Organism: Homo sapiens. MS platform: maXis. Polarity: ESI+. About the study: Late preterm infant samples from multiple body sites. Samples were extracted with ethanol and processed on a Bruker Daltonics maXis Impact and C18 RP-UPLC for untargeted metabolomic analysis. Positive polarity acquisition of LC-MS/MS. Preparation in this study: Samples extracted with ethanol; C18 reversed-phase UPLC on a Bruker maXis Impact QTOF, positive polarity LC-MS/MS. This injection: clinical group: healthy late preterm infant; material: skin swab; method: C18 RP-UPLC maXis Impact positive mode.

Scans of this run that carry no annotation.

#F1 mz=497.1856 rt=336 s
Mz:81.0705 rel:3
Mz:105.0328 rel:3
Mz:133.0884 rel:3
Mz:215.0253 rel:3
Mz:233.0801 rel:10
Mz:261.1148 rel:19
Mz:277.0703 rel:3
Mz:381.1031 rel:7
Mz:495.3060 rel:3
Mz:497.1846 rel:100

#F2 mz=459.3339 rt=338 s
Mz:149.0624 rel:5
Mz:215.0222 rel:5
Mz:457.2266 rel:5
Mz:457.2766 rel:6
Mz:457.3170 rel:21
Mz:459.3365 rel:100

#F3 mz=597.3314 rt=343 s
Mz:189.1156 rel:3
Mz:211.0969 rel:6
Mz:227.1321 rel:8
Mz:387.2393 rel:4
Mz:407.0614 rel:6
Mz:409.2249 rel:22
Mz:410.2297 rel:4
Mz:437.2238 rel:7
Mz:595.3513 rel:26
Mz:597.3347 rel:100

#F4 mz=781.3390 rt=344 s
Mz:279.1785 rel:7
Mz:280.1776 rel:6
Mz:339.2028 rel:6
Mz:421.2086 rel:8
Mz:661.2874 rel:19
Mz:721.3090 rel:34
Mz:722.3251 rel:14
Mz:723.3212 rel:9
Mz:779.5197 rel:7
Mz:781.3354 rel:100

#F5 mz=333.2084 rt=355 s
Mz:105.0341 rel:30
Mz:149.0605 rel:100
Mz:150.0647 rel:14
Mz:247.0868 rel:3
Mz:331.1924 rel:4
Mz:333.2074 rel:6

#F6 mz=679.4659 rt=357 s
Mz:337.1080 rel:42
Mz:338.1111 rel:8
Mz:363.1261 rel:3
Mz:365.1392 rel:79
Mz:365.2288 rel:3
Mz:366.1420 rel:18
Mz:367.1561 rel:3
Mz:367.2108 rel:10
Mz:677.4548 rel:5
Mz:679.4660 rel:100

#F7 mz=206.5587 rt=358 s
Mz:77.0373 rel:8
Mz:95.0496 rel:20
Mz:105.0340 rel:100
Mz:116.9971 rel:6
Mz:150.9808 rel:11
Mz:160.9933 rel:14
Mz:168.9918 rel:7
Mz:179.0027 rel:50
Mz:197.0132 rel:82
Mz:202.0211 rel:7

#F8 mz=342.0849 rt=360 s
Mz:105.0337 rel:100
Mz:149.0602 rel:68
Mz:150.0635 rel:7
Mz:150.9849 rel:21
Mz:168.9960 rel:9
Mz:195.0115 rel:11
Mz:212.9857 rel:19
Mz:230.9980 rel:9
Mz:239.0020 rel:25
Mz:283.0288 rel:24

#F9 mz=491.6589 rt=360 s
Mz:105.0336 rel:31
Mz:149.0605 rel:55
Mz:215.0244 rel:9
Mz:285.0667 rel:8
Mz:334.0986 rel:100
Mz:335.1017 rel:13
Mz:371.0833 rel:12
Mz:389.0933 rel:9
Mz:475.1104 rel:29
Mz:476.1132 rel:8

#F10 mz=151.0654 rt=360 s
Mz:77.0379 rel:19
Mz:95.0489 rel:29
Mz:96.0526 rel:3
Mz:105.0352 rel:100
Mz:106.0379 rel:15
Mz:149.0606 rel:18

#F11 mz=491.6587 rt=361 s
Mz:105.0334 rel:32
Mz:149.0603 rel:56
Mz:215.0241 rel:10
Mz:285.0667 rel:8
Mz:334.0985 rel:100
Mz:335.1012 rel:12
Mz:371.0833 rel:13
Mz:389.0943 rel:9
Mz:475.1103 rel:28
Mz:476.1130 rel:8

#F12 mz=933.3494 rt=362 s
Mz:469.0502 rel:8
Mz:619.2291 rel:100
Mz:620.2318 rel:34
Mz:621.2305 rel:11
Mz:637.2393 rel:10
Mz:638.2424 rel:3
